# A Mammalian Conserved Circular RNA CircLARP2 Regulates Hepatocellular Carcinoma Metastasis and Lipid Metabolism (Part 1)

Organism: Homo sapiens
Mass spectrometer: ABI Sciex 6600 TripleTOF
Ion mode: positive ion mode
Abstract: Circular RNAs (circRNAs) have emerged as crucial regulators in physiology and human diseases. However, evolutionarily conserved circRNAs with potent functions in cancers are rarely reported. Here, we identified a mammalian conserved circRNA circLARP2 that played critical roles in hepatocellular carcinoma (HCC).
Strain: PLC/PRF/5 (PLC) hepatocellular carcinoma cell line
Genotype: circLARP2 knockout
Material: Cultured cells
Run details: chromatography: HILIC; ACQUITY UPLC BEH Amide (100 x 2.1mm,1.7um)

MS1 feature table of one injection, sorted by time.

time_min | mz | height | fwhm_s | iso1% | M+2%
12.44 | 1572.260 | 2.8e6 | 10 | - | -
12.44 | 1470.937 | 1.7e6 | 6 | 127 | -
12.45 | 1548.266 | 9.0e6 | 10 | 77 | 48
12.45 | 794.564 | 5.8e6 | 8 | 50 | -
12.47 | 1108.769 | 2.5e7 | 7 | 72 | 26
12.47 | 604.601 | 1.1e7 | 8 | 48 | -
12.47 | 1090.759 | 1.0e7 | 6 | 61 | 20
12.47 | 812.588 | 7.5e6 | 9 | - | -
12.47 | 649.540 | 3.2e6 | 6 | 48 | -
12.47 | 1361.863 | 2.5e6 | 8 | 81 | 38
12.47 | 813.649 | 2.4e6 | 4 | - | -
12.47 | 691.525 | 2.0e6 | 9 | 49 | -
12.47 | 1146.724 | 1.7e6 | 5 | - | -
12.48 | 1130.751 | 2.1e7 | 6 | 63 | 26
12.48 | 916.677 | 2.1e7 | 9 | 71 | -
12.48 | 872.648 | 1.1e7 | 7 | 51 | -
12.48 | 860.651 | 6.9e6 | 7 | 54 | -
12.48 | 846.633 | 6.3e6 | 10 | 59 | -
12.48 | 737.545 | 2.8e6 | 9 | 53 | -
12.48 | 864.604 | 2.2e6 | 5 | 68 | -
12.48 | 938.658 | 2.1e6 | 7 | 77 | -
12.48 | 1598.277 | 1.7e6 | 7 | - | -
12.49 | 620.596 | 3.7e6 | 10 | 42 | -
12.49 | 588.570 | 3.1e6 | 6 | - | -
12.49 | 942.692 | 2.1e6 | 10 | - | -
12.52 | 761.623 | 4.6e6 | 15 | - | -
12.53 | 562.555 | 8.9e6 | 6 | 32 | 7
12.53 | 890.661 | 5.1e6 | 8 | 59 | -
12.53 | 602.547 | 4.0e6 | 4 | 35 | -
12.53 | 580.565 | 2.4e6 | 6 | 34 | -
12.53 | 943.696 | 1.8e6 | 8 | - | -
12.54 | 364.260 | 3.3e6 | 8 | - | -
12.56 | 794.640 | 5.4e6 | 10 | 64 | -
12.56 | 563.537 | 2.9e6 | 7 | 48 | -
12.56 | 1575.285 | 1.8e6 | 16 | 69 | -
12.57 | 782.564 | 5.2e6 | 23 | - | -
12.57 | 367.320 | 4.6e6 | 8 | 25 | -
12.57 | 726.539 | 4.0e6 | 7 | 44 | -
12.57 | 838.608 | 3.3e6 | 5 | - | -
12.58 | 1434.123 | 2.1e6 | 6 | 103 | -
12.59 | 1461.142 | 1.4e7 | 6 | 50 | 17
12.59 | 674.628 | 1.3e7 | 4 | 42 | 15
12.59 | 778.653 | 1.2e7 | 7 | 55 | 12
12.59 | 666.638 | 9.5e6 | 6 | 45 | -
12.59 | 796.663 | 8.1e6 | 7 | 58 | -
12.59 | 798.598 | 7.1e6 | 6 | 44 | -
12.59 | 616.601 | 5.7e6 | 6 | 47 | 15
12.59 | 1530.220 | 5.5e6 | 6 | 86 | 51
12.59 | 568.565 | 4.7e6 | 6 | 50 | -
12.59 | 778.570 | 3.8e6 | 7 | 48 | -
12.59 | 667.526 | 3.3e6 | 7 | 60 | -
12.59 | 1486.153 | 3.2e6 | 6 | 80 | 40
12.59 | 768.522 | 2.9e6 | 5 | 40 | -
12.59 | 1504.203 | 2.5e6 | 10 | 110 | 65
12.59 | 646.595 | 2.3e6 | 4 | 52 | -
12.59 | 490.328 | 2.2e6 | 8 | - | -
12.59 | 1490.151 | 1.8e6 | 8 | 84 | -
12.59 | 1482.938 | 1.8e6 | 6 | 76 | 39
12.60 | 611.560 | 9.7e6 | 5 | 53 | 8
12.60 | 828.685 | 8.5e6 | 6 | 48 | 22
12.60 | 787.637 | 7.6e6 | 13 | - | -
12.60 | 619.565 | 5.7e6 | 8 | 43 | -
12.60 | 462.297 | 5.2e6 | 7 | 31 | -
12.60 | 622.612 | 4.8e6 | 10 | 46 | -
12.60 | 1482.119 | 3.7e6 | 6 | 69 | 41
12.60 | 615.567 | 3.2e6 | 10 | 46 | -
12.60 | 677.568 | 2.5e6 | 5 | - | -
12.60 | 693.540 | 2.4e6 | 4 | 30 | -
12.60 | 709.513 | 2.2e6 | 6 | 37 | -
12.60 | 1373.862 | 2.0e6 | 7 | - | -
12.60 | 632.596 | 1.9e6 | 7 | - | -
12.60 | 308.294 | 1.8e6 | 5 | - | -
12.60 | 688.586 | 1.8e6 | 4 | - | -
12.60 | 888.683 | 1.7e6 | 4 | - | -
12.61 | 648.518 | 1.9e7 | 5 | 40 | 13
12.61 | 614.586 | 6.3e6 | 5 | - | -
12.61 | 274.273 | 2.3e6 | 11 | - | -
12.61 | 809.653 | 1.9e6 | 4 | - | -
12.61 | 549.485 | 1.9e6 | 4 | - | -
12.63 | 1460.139 | 1.6e7 | 6 | - | -
12.63 | 339.289 | 1.3e7 | 7 | 25 | -
12.63 | 1347.846 | 3.9e6 | 4 | 65 | -
12.63 | 294.315 | 3.8e6 | 7 | 23 | -
12.63 | 1010.687 | 3.5e6 | 3 | 46 | -
12.63 | 640.622 | 2.6e6 | 5 | - | -
12.63 | 654.579 | 2.0e6 | 4 | 42 | -
12.64 | 625.442 | 1.8e7 | 5 | 43 | 10
12.64 | 392.291 | 1.3e7 | 7 | 23 | -
12.64 | 1227.897 | 6.4e6 | 4 | 79 | 36
12.64 | 1702.301 | 5.8e6 | 5 | 95 | 58
12.64 | 944.708 | 4.1e6 | 8 | 62 | -
12.64 | 752.636 | 3.8e6 | 6 | 53 | -
12.64 | 575.500 | 2.0e6 | 3 | - | -
12.64 | 1222.940 | 1.9e6 | 3 | - | -
12.64 | 642.419 | 1.9e6 | 3 | - | -
12.65 | 786.636 | 2.3e7 | 23 | - | -
12.65 | 780.588 | 1.8e7 | 7 | 48 | -
12.65 | 862.666 | 9.1e6 | 7 | 53 | -
12.65 | 612.607 | 8.0e6 | 7 | 55 | -
12.65 | 591.495 | 6.9e6 | 5 | 39 | -
